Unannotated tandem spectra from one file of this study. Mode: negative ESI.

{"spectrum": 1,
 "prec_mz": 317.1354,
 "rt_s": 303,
 "peaks": [[317.1350, 100]]}

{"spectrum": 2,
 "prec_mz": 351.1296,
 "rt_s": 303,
 "peaks": [[193.0505, 100]]}

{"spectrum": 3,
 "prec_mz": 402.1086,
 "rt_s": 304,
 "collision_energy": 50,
 "peaks": [[72.9932, 9], [123.0332, 31], [138.0569, 45], [139.0580, 19], [166.0510, 100], [235.0449, 23], [402.1073, 27]]}

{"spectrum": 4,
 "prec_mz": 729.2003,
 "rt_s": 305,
 "peaks": [[729.2047, 100]]}

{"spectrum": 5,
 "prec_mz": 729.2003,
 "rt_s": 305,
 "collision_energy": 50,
 "peaks": [[194.0452, 24], [356.0988, 100], [357.1025, 17], [372.0937, 6]]}

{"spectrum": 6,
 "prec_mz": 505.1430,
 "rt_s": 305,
 "peaks": [[505.1447, 100]]}

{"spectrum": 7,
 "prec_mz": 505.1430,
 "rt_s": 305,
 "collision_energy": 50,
 "peaks": [[72.9921, 4], [254.0693, 10], [269.0940, 100], [270.0970, 9]]}

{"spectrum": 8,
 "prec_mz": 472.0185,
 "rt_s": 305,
 "peaks": [[354.0829, 100], [355.0887, 34]]}

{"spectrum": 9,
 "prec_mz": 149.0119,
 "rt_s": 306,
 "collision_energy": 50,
 "peaks": [[120.0098, 14], [121.0166, 40], [149.0108, 100]]}

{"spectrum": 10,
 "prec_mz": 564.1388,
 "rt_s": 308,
 "peaks": [[194.0458, 20], [356.0990, 100], [357.1020, 18], [358.1044, 4]]}

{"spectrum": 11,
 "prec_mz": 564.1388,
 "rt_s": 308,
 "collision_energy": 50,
 "peaks": [[426.1049, 100], [564.1406, 32]]}

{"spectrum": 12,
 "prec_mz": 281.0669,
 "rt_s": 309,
 "peaks": [[281.0665, 100]]}

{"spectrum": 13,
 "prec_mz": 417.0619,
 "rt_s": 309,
 "peaks": [[415.0631, 4], [417.0598, 100]]}

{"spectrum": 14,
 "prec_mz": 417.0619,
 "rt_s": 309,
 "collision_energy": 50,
 "peaks": [[116.9285, 70], [253.9707, 4], [268.9863, 4], [275.0472, 7], [295.0391, 33], [296.0430, 4], [319.0378, 9], [337.0502, 20], [337.0771, 4], [417.0605, 100]]}

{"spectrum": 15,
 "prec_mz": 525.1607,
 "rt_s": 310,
 "peaks": [[459.1507, 100], [460.1531, 20], [461.1535, 7]]}

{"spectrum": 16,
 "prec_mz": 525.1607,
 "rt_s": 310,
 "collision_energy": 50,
 "peaks": [[138.0312, 8], [177.0171, 15], [179.0344, 16], [239.0560, 26], [299.0799, 10], [507.1483, 100], [525.1612, 56]]}

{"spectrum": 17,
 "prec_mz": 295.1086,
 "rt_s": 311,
 "peaks": [[295.1084, 100]]}

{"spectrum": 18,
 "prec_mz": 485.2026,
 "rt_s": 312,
 "peaks": [[485.2025, 100]]}

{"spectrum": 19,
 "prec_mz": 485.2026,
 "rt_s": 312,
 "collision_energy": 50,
 "peaks": [[59.0136, 3], [89.0241, 2], [485.2025, 100]]}

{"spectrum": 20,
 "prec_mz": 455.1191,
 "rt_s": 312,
 "peaks": [[455.1201, 100]]}

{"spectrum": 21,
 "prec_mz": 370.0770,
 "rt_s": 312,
 "peaks": [[370.0774, 100]]}

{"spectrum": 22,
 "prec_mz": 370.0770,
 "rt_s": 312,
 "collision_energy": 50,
 "peaks": [[138.0195, 5], [149.0109, 10], [164.0363, 6], [166.0146, 100]]}

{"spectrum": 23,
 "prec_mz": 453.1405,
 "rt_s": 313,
 "peaks": [[453.1405, 100]]}

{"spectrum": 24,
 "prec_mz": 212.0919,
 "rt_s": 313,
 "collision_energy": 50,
 "peaks": [[140.0718, 100]]}

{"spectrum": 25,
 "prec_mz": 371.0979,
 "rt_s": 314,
 "peaks": [[367.1042, 14], [371.0987, 100]]}

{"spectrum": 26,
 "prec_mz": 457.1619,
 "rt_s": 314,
 "peaks": [[457.1616, 100]]}

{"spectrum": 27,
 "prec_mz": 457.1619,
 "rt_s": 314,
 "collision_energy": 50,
 "peaks": [[175.0863, 12], [295.1092, 100], [296.1122, 18], [457.1616, 21]]}

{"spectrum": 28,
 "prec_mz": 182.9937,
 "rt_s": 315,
 "peaks": [[182.9941, 100]]}

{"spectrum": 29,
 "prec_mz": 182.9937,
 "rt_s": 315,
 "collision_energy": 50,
 "peaks": [[179.2763, 100]]}

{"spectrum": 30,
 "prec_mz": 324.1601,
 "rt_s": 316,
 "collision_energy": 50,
 "peaks": [[224.0692, 2], [238.0881, 3], [324.1610, 100]]}

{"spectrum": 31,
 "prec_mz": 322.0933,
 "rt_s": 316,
 "peaks": [[322.0918, 100]]}

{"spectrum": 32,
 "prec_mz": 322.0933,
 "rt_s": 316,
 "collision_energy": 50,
 "peaks": [[59.0135, 77], [89.0241, 43], [160.0399, 41], [202.0519, 66], [262.0728, 63], [322.0959, 100]]}

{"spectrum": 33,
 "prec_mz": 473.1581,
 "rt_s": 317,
 "peaks": [[324.1604, 100], [325.1635, 21], [326.1686, 7]]}

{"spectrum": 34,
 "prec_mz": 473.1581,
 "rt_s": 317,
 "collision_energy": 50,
 "peaks": [[191.0820, 8], [311.1031, 100], [312.1078, 13], [473.1529, 8]]}

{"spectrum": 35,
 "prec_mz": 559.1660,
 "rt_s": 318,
 "peaks": [[559.1668, 100]]}

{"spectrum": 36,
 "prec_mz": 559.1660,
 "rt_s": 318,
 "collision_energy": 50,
 "peaks": [[160.0185, 7], [175.0403, 70], [559.1662, 100]]}

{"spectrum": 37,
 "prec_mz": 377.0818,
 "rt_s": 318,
 "peaks": [[172.0976, 84], [173.1022, 11], [314.0175, 8], [316.0128, 100], [317.0152, 31], [318.0146, 6]]}

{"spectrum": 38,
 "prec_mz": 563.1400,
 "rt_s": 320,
 "peaks": [[563.1408, 100]]}

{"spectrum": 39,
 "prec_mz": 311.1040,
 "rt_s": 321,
 "peaks": [[311.1037, 100]]}

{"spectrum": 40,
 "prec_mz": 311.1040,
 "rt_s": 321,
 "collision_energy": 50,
 "peaks": [[93.0319, 16], [191.0819, 100], [192.0834, 22], [217.0623, 64], [311.1039, 47]]}

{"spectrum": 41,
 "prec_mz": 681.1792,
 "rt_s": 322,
 "peaks": [[681.1783, 100]]}

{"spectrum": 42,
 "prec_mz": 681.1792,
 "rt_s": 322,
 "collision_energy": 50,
 "peaks": [[283.0747, 4], [301.0809, 17], [519.1260, 100], [520.1279, 12], [681.1788, 64]]}

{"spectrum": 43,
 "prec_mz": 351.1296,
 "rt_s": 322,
 "peaks": [[313.0928, 100]]}

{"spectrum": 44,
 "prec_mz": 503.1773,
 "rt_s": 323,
 "peaks": [[503.1766, 100]]}

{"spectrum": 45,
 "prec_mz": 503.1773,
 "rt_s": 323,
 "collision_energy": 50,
 "peaks": [[190.0261, 8], [205.0511, 5], [223.0626, 3], [503.1765, 100]]}

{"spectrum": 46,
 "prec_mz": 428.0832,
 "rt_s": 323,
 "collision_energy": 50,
 "peaks": [[123.0324, 6], [138.0567, 14], [166.0511, 10], [194.0462, 100], [195.0493, 12], [222.0409, 36], [223.0448, 4], [356.0999, 23], [384.0937, 26], [385.0961, 3], [428.0822, 25]]}

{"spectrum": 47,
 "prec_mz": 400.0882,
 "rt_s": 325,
 "peaks": [[331.1513, 100]]}

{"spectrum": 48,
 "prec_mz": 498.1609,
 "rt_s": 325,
 "peaks": [[498.1611, 100]]}

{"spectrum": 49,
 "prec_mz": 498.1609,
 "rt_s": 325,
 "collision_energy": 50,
 "peaks": [[498.1611, 100]]}

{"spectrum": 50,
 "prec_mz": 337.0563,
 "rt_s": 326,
 "peaks": [[337.0561, 100]]}

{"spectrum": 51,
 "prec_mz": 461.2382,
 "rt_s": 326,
 "peaks": [[457.2444, 11], [461.2388, 100]]}

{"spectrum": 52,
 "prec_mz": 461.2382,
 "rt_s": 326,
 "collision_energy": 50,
 "peaks": [[131.0349, 54], [205.0509, 100], [415.2338, 50], [461.2384, 87]]}

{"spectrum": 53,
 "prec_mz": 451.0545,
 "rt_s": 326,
 "peaks": [[182.9929, 4], [216.0880, 3], [331.1504, 11], [351.1299, 100], [352.1328, 16], [353.1343, 4], [451.0548, 7]]}

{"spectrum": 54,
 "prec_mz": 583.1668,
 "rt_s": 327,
 "peaks": [[583.1671, 100]]}

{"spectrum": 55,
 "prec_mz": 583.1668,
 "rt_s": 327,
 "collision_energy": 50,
 "peaks": [[59.0135, 2], [93.0356, 9], [125.0235, 2], [134.0378, 3], [135.0456, 2], [137.0257, 26], [138.0318, 6], [139.0407, 5], [181.0512, 2], [263.0582, 3], [281.0724, 3], [375.1398, 4], [376.1500, 4], [403.1055, 2], [443.1178, 5], [445.1327, 2], [583.1674, 100]]}

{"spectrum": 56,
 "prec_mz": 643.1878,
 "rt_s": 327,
 "peaks": [[643.1874, 100]]}

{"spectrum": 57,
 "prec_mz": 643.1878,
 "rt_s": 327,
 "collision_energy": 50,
 "peaks": [[44.9974, 9], [153.0547, 4], [182.9970, 4], [195.0658, 8], [197.0442, 29], [198.0514, 6], [207.0502, 4], [209.0822, 9], [225.0765, 18], [384.0925, 6], [387.1426, 10], [433.1331, 5], [435.1667, 100], [436.1712, 27], [437.1703, 4], [438.1737, 7], [597.2194, 3], [643.1893, 79]]}

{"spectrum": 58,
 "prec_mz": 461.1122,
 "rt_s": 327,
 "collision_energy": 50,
 "peaks": [[102.9864, 6], [150.0316, 4], [249.0619, 8], [283.0495, 100], [284.0545, 9]]}

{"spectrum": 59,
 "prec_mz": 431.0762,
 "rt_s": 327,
 "peaks": [[431.0762, 100]]}

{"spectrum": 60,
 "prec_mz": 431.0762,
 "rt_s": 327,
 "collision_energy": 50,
 "peaks": [[100.9332, 6], [116.9282, 44], [117.9278, 3], [117.9365, 5], [279.0412, 3], [289.0652, 4], [295.0386, 13], [296.0423, 8], [307.0412, 7], [308.0409, 4], [333.0464, 3], [333.0568, 5], [334.0201, 4], [334.0557, 3], [351.0654, 21], [369.0794, 6], [431.0760, 100]]}

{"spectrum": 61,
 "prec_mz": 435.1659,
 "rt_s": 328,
 "peaks": [[435.1655, 100]]}

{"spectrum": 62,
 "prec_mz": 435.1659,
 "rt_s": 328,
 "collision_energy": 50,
 "peaks": [[405.1161, 6], [420.1430, 38], [435.1653, 100]]}

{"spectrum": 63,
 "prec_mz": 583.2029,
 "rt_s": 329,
 "peaks": [[583.2033, 100]]}

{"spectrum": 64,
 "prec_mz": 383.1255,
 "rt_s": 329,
 "peaks": [[381.1249, 8], [383.1248, 100]]}

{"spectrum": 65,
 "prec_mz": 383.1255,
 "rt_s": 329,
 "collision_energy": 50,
 "peaks": [[134.0369, 25], [192.0665, 65], [233.0558, 28], [383.1256, 100]]}

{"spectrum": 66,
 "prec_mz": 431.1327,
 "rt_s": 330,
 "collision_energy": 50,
 "peaks": [[301.0999, 19], [301.1085, 100]]}

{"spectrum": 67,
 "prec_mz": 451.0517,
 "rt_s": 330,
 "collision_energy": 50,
 "peaks": [[99.9264, 3], [100.9340, 5], [116.9285, 46], [117.9289, 2], [118.9265, 3], [126.9492, 4], [142.9429, 4], [154.9451, 6], [170.9395, 8], [256.9395, 6], [293.0662, 2], [320.9941, 4], [348.9856, 2], [389.0528, 10], [405.0469, 4], [407.0483, 4], [433.0438, 12], [451.0543, 100]]}

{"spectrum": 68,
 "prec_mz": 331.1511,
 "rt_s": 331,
 "peaks": [[331.1509, 100]]}

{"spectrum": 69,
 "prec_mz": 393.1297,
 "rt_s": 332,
 "peaks": [[393.1301, 100]]}

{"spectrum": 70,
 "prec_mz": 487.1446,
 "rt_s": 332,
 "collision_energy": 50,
 "peaks": [[59.0142, 2], [113.0252, 1], [487.1465, 100]]}

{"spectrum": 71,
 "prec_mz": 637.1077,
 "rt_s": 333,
 "peaks": [[487.1462, 100], [488.1497, 27], [489.1531, 6]]}

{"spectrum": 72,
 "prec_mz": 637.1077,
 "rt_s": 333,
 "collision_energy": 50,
 "peaks": [[285.0405, 40], [286.0469, 2], [351.0576, 36], [637.1042, 100]]}

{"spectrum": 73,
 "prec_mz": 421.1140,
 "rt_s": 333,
 "peaks": [[419.1153, 5], [421.1132, 100]]}

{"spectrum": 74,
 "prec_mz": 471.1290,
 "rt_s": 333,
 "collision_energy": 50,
 "peaks": [[396.0848, 5], [411.1058, 2], [426.0887, 2], [426.0990, 10], [427.1113, 3], [441.1139, 15], [456.1040, 9], [457.1085, 5], [471.1279, 100]]}
